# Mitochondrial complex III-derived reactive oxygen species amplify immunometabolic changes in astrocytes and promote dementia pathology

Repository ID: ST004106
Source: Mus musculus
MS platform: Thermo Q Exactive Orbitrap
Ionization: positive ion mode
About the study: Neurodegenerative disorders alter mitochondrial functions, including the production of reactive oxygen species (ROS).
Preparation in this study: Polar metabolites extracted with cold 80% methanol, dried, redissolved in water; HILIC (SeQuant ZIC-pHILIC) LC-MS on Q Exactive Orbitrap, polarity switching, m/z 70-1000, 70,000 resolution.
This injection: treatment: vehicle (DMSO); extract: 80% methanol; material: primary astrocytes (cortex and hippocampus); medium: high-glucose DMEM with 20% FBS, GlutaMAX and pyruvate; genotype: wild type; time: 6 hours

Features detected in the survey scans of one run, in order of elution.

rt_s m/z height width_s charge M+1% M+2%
686 148.049 1.9e5 8 - - -
686 170.096 1.6e5 415 - - -
686 499.095 1.6e5 11 - - -
686 418.130 1.1e5 8 - - -
686 156.070 8.4e4 11 - - -
686 80.049 6.9e4 17 - - -
686 813.618 5.1e4 22 - - -
686 172.096 3.4e4 11 - - -
687 732.607 1.3e5 31 - - -
687 94.045 1.2e5 34 - - -
687 131.047 1.1e5 13 - - -
687 85.028 7.9e4 8 - - -
687 359.148 7.4e4 8 - - -
688 339.064 3.5e5 11 1 17 -
688 304.100 2.8e5 10 - - -
688 131.034 2.7e5 12 - - -
688 166.054 2.7e5 93 - - -
688 703.573 2.6e5 51 - - -
688 170.042 2.1e5 12 - - -
688 295.113 1.8e5 7 - - -
688 275.171 1.7e5 13 - - -
688 172.060 1.7e5 13 - - -
688 464.136 1.7e5 7 - - -
688 211.056 1.2e5 14 - - -
688 415.059 1.0e5 6 - - -
688 287.063 9.2e4 7 - - -
688 289.161 8.4e4 12 - - -
688 785.651 6.5e4 11 - - -
688 118.082 6.2e4 34 - - -
689 435.127 3.5e5 10 - - -
689 352.054 2.2e5 19 - - -
689 786.599 2.0e5 58 - - -
689 365.104 2.0e5 14 - - -
689 290.170 1.8e5 12 - - -
689 226.037 1.6e5 14 - - -
689 157.074 1.5e5 45 - - -
689 595.157 1.4e5 12 - - -
689 234.144 1.1e5 13 - - -
689 493.124 1.0e5 6 - - -
689 457.096 8.9e4 10 - - -
689 809.586 7.8e4 24 - - -
689 206.048 7.4e4 14 - - -
689 284.032 7.0e4 22 - - -
689 181.028 6.7e4 12 - - -
689 323.181 5.5e4 11 - - -
689 296.106 5.2e4 17 - - -
690 310.056 3.5e5 12 - - -
690 810.599 3.3e5 61 - - -
690 735.571 3.0e5 57 - - -
690 213.098 2.9e5 26 - - -
690 192.024 2.7e5 14 - - -
690 162.066 2.7e5 14 - - -
690 214.091 2.0e5 22 - - -
690 261.155 1.8e5 16 - - -
690 789.618 1.6e5 38 - - -
690 274.212 1.6e5 18 - - -
690 492.128 8.0e4 23 - - -
690 324.085 7.7e4 13 - - -
690 168.032 6.8e4 12 - - -
690 153.050 6.2e4 61 - - -
690 471.140 6.0e4 11 - - -
690 904.588 5.7e4 75 - - -
690 142.086 5.6e4 368 - - -
690 82.048 5.3e4 89 - - -
690 271.077 5.1e4 5 - - -
690 111.079 4.9e4 12 - - -
690 148.034 4.8e4 8 - - -
692 270.064 1.4e5 10 - - -
692 162.063 1.3e5 10 - - -
692 162.089 1.0e5 12 - - -
692 367.123 1.0e5 11 - - -
692 414.160 9.0e4 10 - - -
692 180.086 7.4e4 20 - - -
692 218.150 6.2e4 8 - - -
692 730.236 5.9e4 16 - - -
692 206.102 5.7e4 50 - - -
692 333.086 3.8e4 23 - - -
693 436.142 2.6e5 11 - - -
693 200.032 2.2e5 12 - - -
693 353.080 2.1e5 11 - - -
693 332.038 1.1e5 12 - - -
693 207.081 1.1e5 32 - - -
693 279.154 8.5e4 22 - - -
693 783.570 8.5e4 7 - - -
693 513.110 7.6e4 11 - - -
693 746.567 7.6e4 7 - - -
693 298.096 6.8e4 6 - - -
693 294.090 6.7e4 12 - - -
693 168.052 6.6e4 58 - - -
693 194.048 4.8e4 8 - - -
694 106.050 4.1e5 87 - - -
694 449.143 2.4e5 10 - - -
694 323.144 1.6e5 11 - - -
694 293.084 1.4e5 17 - - -
694 373.163 9.3e4 12 - - -
694 166.047 8.2e4 17 - - -
694 367.109 7.3e4 8 - - -
694 167.055 7.2e4 61 - - -
694 195.088 6.7e4 38 - - -
694 750.541 5.8e4 21 - - -
694 514.134 4.8e4 6 - - -
694 381.078 4.2e4 7 - - -
695 163.073 4.2e5 12 - - -
695 489.114 3.1e5 12 1 14 -
695 491.129 2.1e5 14 - - -
695 345.126 1.3e5 10 - - -
695 367.096 1.3e5 8 - - -
695 145.049 1.3e5 14 - - -
695 266.098 1.0e5 13 - - -
695 471.111 9.3e4 6 - - -
695 429.075 7.3e4 16 - - -
695 158.096 5.9e4 280 - - -
695 172.152 5.5e4 256 - - -
695 195.122 5.3e4 68 - - -
695 304.016 4.6e4 7 - - -
695 120.081 4.6e4 160 - - -
695 465.073 4.1e4 7 - - -
695 220.081 3.8e4 13 - - -
696 162.085 3.1e5 8 - - -
696 206.040 2.5e5 11 - - -
696 285.119 1.8e5 17 - - -
696 240.053 1.1e5 13 - - -
696 443.090 9.7e4 11 - - -
696 244.066 8.2e4 12 - - -
696 285.093 7.3e4 10 - - -
696 227.060 5.7e4 32 - - -
696 171.095 4.2e4 27 - - -
696 99.063 3.9e4 10 - - -
698 500.119 5.0e4 12 - - -
698 178.108 4.8e4 232 - - -
698 140.082 4.7e4 45 - - -
698 160.097 4.2e4 110 - - -
698 115.050 4.2e4 26 - - -
698 291.154 3.9e4 13 - - -
699 763.597 5.6e4 38 - - -
699 111.044 5.4e4 18 - - -
699 323.048 4.2e4 7 - - -
699 151.086 4.2e4 32 - - -
699 265.111 4.1e4 48 - - -
699 111.079 3.8e4 123 - - -
700 271.103 1.3e5 26 - - -
700 156.964 5.3e4 10 - - -
700 266.048 4.7e4 15 - - -
700 140.107 4.3e4 32 - - -
700 532.186 4.3e4 10 - - -
700 168.076 4.0e4 32 - - -
700 318.202 3.9e4 5 - - -
701 116.034 2.9e5 12 - - -
701 178.008 2.5e5 11 - - -
701 273.119 1.6e5 16 - - -
701 303.067 1.4e5 11 - - -
701 74.024 1.1e5 15 - - -
701 291.129 9.3e4 11 - - -
701 238.067 8.8e4 10 - - -
701 325.049 7.6e4 12 - - -
701 257.061 6.9e4 12 - - -
701 233.077 5.5e4 11 - - -
701 308.109 5.3e4 51 - - -
701 498.219 5.1e4 13 - - -
701 262.150 5.1e4 20 - - -
701 263.123 4.5e4 9 - - -
701 182.032 4.2e4 9 - - -
701 125.090 4.2e4 214 - - -
702 148.079 3.1e5 46 - - -
702 232.140 2.4e5 20 - - -
702 157.061 2.3e5 13 - - -
702 289.051 1.8e5 7 - - -
702 216.035 1.4e5 10 - - -
702 311.033 1.3e5 9 - - -
702 401.043 5.7e4 5 - - -
702 255.058 4.0e4 7 - - -
702 129.102 3.9e4 27 - - -
702 142.948 3.8e4 12 - - -
702 309.033 3.7e4 5 - - -
704 298.101 1.3e5 12 - - -
704 190.071 9.8e4 14 - - -
704 238.017 8.9e4 12 - - -
704 463.097 5.6e4 12 - - -
704 197.041 5.1e4 7 - - -
704 442.052 3.7e4 5 - - -
704 339.079 3.7e4 7 - - -
705 206.027 7.3e4 42 - - -
705 422.126 5.2e4 12 - - -
705 123.040 3.8e4 21 - - -
705 138.066 3.8e4 28 - - -
705 428.037 3.7e4 11 - - -
705 329.156 3.6e4 10 - - -
706 336.077 2.5e5 11 1 23 14
706 204.086 2.1e5 12 - - -
706 249.053 1.1e5 12 - - -
706 408.089 9.7e4 10 - - -
706 364.108 8.5e4 12 - - -
706 272.089 7.0e4 23 - - -
706 469.114 6.2e4 5 - - -
706 319.016 5.6e4 9 - - -
706 202.056 5.3e4 46 - - -
706 324.045 5.0e4 15 - - -
706 263.087 4.0e4 7 - - -
706 285.069 4.0e4 7 - - -
706 434.054 3.6e4 5 - - -
707 212.053 1.1e5 14 - - -
707 142.050 7.8e4 22 - - -
707 229.227 4.8e4 357 - - -
707 85.076 4.1e4 42 - - -
707 147.070 3.9e4 27 - - -
709 297.034 2.7e5 11 - - -
709 227.063 2.0e5 11 - - -
709 72.068 4.4e4 33 - - -
709 315.032 3.7e4 6 - - -
709 134.056 3.6e4 10 - - -
709 113.000 3.6e4 12 - - -
709 165.043 3.4e4 32 - - -
709 112.039 3.4e4 16 - - -
710 204.134 3.3e5 17 1 10 -
710 177.062 1.8e5 13 - - -
710 188.055 1.1e5 13 - - -
710 477.084 9.4e4 9 - - -
710 215.017 7.2e4 12 - - -
710 118.090 6.4e4 103 - - -
710 208.019 5.1e4 10 - - -
710 527.157 4.5e4 20 - - -
710 438.100 4.0e4 7 - - -
710 224.128 3.8e4 46 - - -
711 146.045 1.8e5 15 - - -
711 416.071 1.4e5 11 - - -
711 100.039 8.6e4 21 - - -
711 156.083 7.9e4 36 - - -
711 226.081 7.1e4 13 - - -
711 350.093 6.6e4 13 - - -
711 72.081 5.0e4 42 - - -
711 248.169 4.8e4 181 - - -
711 147.082 3.8e4 17 - - -
711 117.102 3.6e4 13 - - -
711 137.065 3.5e4 9 - - -
712 118.050 1.7e5 13 - - -
712 366.087 1.5e5 11 1 28 17
712 384.114 9.6e4 13 - - -
712 438.053 8.7e4 9 - - -
712 216.066 8.7e4 15 - - -
712 156.070 7.2e4 28 - - -
712 285.043 7.2e4 18 - - -
712 292.102 7.1e4 17 - - -
712 471.079 4.3e4 10 - - -
712 218.124 4.1e4 12 - - -
712 241.985 4.0e4 10 - - -
712 522.202 3.6e4 13 - - -
714 233.149 3.9e5 12 1 11 -
714 103.086 3.8e5 70 - - -
714 147.113 3.3e5 20 - - -
714 206.152 2.2e5 25 2 23 -
714 169.058 1.6e5 35 - - -
714 190.118 9.4e4 12 - - -
714 383.115 7.2e4 9 - - -
714 97.076 6.1e4 395 - - -
714 89.107 5.4e4 41 - - -
714 277.157 4.8e4 6 - - -
714 342.043 4.4e4 15 - - -
714 120.966 4.2e4 10 - - -
715 310.112 4.2e5 15 1 15 -
715 146.165 1.8e5 54 - - -
715 250.051 1.7e5 21 - - -
715 304.087 1.5e5 17 1 20 -
715 319.160 9.3e4 10 - - -
715 280.043 7.8e4 13 - - -
715 391.101 7.3e4 12 - - -
715 156.071 6.9e4 9 - - -
715 281.029 6.1e4 11 - - -
715 442.035 6.0e4 9 - - -
715 467.126 5.6e4 7 - - -
715 327.043 4.8e4 7 - - -
715 443.082 3.9e4 5 - - -
715 219.026 3.6e4 9 - - -
715 209.078 3.4e4 12 - - -
716 276.155 3.9e5 16 1 11 -
716 344.058 3.6e5 11 1 19 11
716 205.035 2.0e5 12 - - -
716 219.134 1.9e5 13 - - -
716 262.103 1.8e5 24 - - -
716 299.121 1.6e5 10 - - -
716 220.003 1.5e5 13 - - -
716 305.027 1.4e5 10 - - -
716 178.071 1.2e5 15 - - -
716 424.064 1.1e5 9 - - -
716 302.063 1.0e5 16 - - -
716 290.084 8.5e4 15 - - -
716 377.035 8.1e4 9 - - -
716 301.016 7.5e4 16 - - -
716 259.128 6.5e4 10 - - -
716 327.007 5.9e4 94 - - -
716 198.097 4.2e4 10 - - -
716 102.066 4.0e4 34 - - -
716 449.109 4.0e4 9 - - -
716 284.085 3.8e4 6 - - -
716 306.058 3.6e4 5 - - -
717 260.053 2.5e5 12 - - -
717 247.140 1.7e5 11 - - -
717 195.003 1.7e5 10 - - -
717 314.039 1.4e5 10 - - -
717 98.984 1.3e5 12 - - -
717 375.053 1.1e5 11 - - -
717 261.120 1.1e5 16 - - -
717 325.092 8.0e4 13 - - -
717 485.077 6.7e4 10 - - -
717 216.985 5.4e4 11 - - -
717 446.033 4.6e4 7 - - -
717 455.058 4.0e4 6 - - -
717 308.076 3.6e4 7 - - -
717 119.083 3.6e4 33 - - -
717 246.048 3.5e4 7 - - -
717 464.234 3.4e4 5 - - -
718 265.043 1.3e5 16 - - -
718 336.021 1.1e5 10 - - -
718 185.990 8.7e4 15 - - -
718 289.161 7.3e4 10 - - -
718 284.053 7.2e4 15 - - -
718 477.027 6.9e4 5 - - -
718 343.011 6.6e4 9 - - -
718 156.071 5.8e4 6 - - -
718 290.145 5.8e4 9 - - -
718 158.165 5.3e4 36 - - -
718 190.047 4.8e4 9 - - -
720 268.102 3.5e5 16 1 10 -
720 140.011 1.7e5 12 - - -
720 198.087 1.1e5 12 - - -
720 187.071 1.1e5 11 - - -
720 314.095 9.4e4 9 - - -
720 393.297 6.0e4 21 - - -
720 257.074 4.5e4 6 - - -
720 261.155 4.2e4 10 - - -
720 289.079 3.9e4 9 - - -
721 160.075 2.7e5 31 - - -
721 176.066 1.2e5 12 - - -
721 198.037 1.0e5 10 - - -
721 245.056 9.3e4 9 - - -
721 494.080 7.2e4 7 - - -
722 406.038 7.1e4 7 - - -
722 152.082 4.6e4 42 - - -
722 413.028 4.5e4 9 - - -
723 414.075 1.9e5 11 1 21 -
723 375.043 1.6e5 10 - - -
723 492.125 1.1e5 13 1 25 -
723 227.124 6.7e4 7 - - -
723 375.031 6.5e4 7 - - -
723 316.015 6.5e4 12 - - -
723 384.056 5.7e4 9 - - -
723 267.097 5.2e4 10 - - -
723 750.541 4.2e4 37 - - -
723 357.020 4.2e4 9 - - -
723 217.082 3.7e4 11 - - -
723 125.000 3.6e4 13 - - -
725 564.097 3.2e5 10 - - -
725 191.066 2.5e5 15 - - -
725 519.178 7.1e4 12 - - -
725 586.080 5.7e4 7 - - -
725 263.054 5.5e4 16 - - -
725 212.024 5.2e4 10 - - -
725 150.112 4.7e4 361 - - -
725 215.157 3.9e4 55 - - -
726 775.132 1.2e5 9 - - -
726 136.048 7.1e4 15 - - -
726 760.640 5.1e4 23 - - -
726 586.066 5.0e4 9 - - -
726 746.567 4.9e4 21 - - -
726 446.128 4.7e4 7 - - -
726 468.182 4.6e4 7 - - -
726 307.091 4.3e4 7 - - -
726 125.025 3.7e4 27 - - -
726 84.508 3.4e4 15 - - -
727 216.014 3.9e5 15 - - -
727 395.108 3.3e5 9 - - -
727 325.101 3.2e5 9 - - -
727 213.098 2.9e5 20 1 12 -
727 519.126 2.7e5 12 1 20 -
727 813.682 2.5e5 27 - - -
727 315.079 2.2e5 9 - - -
727 275.038 2.0e5 13 - - -
727 343.112 1.4e5 7 - - -
727 427.037 1.3e5 10 - - -
727 434.109 1.2e5 9 - - -
727 184.066 9.2e4 23 - - -
727 409.026 8.9e4 10 - - -
727 445.047 8.7e4 10 - - -
727 184.082 8.7e4 17 - - -
727 787.666 8.3e4 17 - - -
727 815.691 5.0e4 28 - - -
727 838.629 4.8e4 21 - - -
727 298.054 4.6e4 10 - - -
727 405.068 4.5e4 6 - - -
727 358.112 4.3e4 5 - - -
727 285.120 4.1e4 24 - - -
727 263.049 4.0e4 9 - - -
727 134.027 3.9e4 7 - - -
727 837.617 3.9e4 16 - - -
727 834.598 3.6e4 13 - - -
727 192.123 3.5e4 40 - - -
728 290.020 4.0e5 12 - - -
728 788.614 3.2e5 20 - - -
728 316.065 2.5e5 13 1 16 19
728 845.148 2.2e5 7 1 30 -
728 656.096 2.2e5 9 - - -
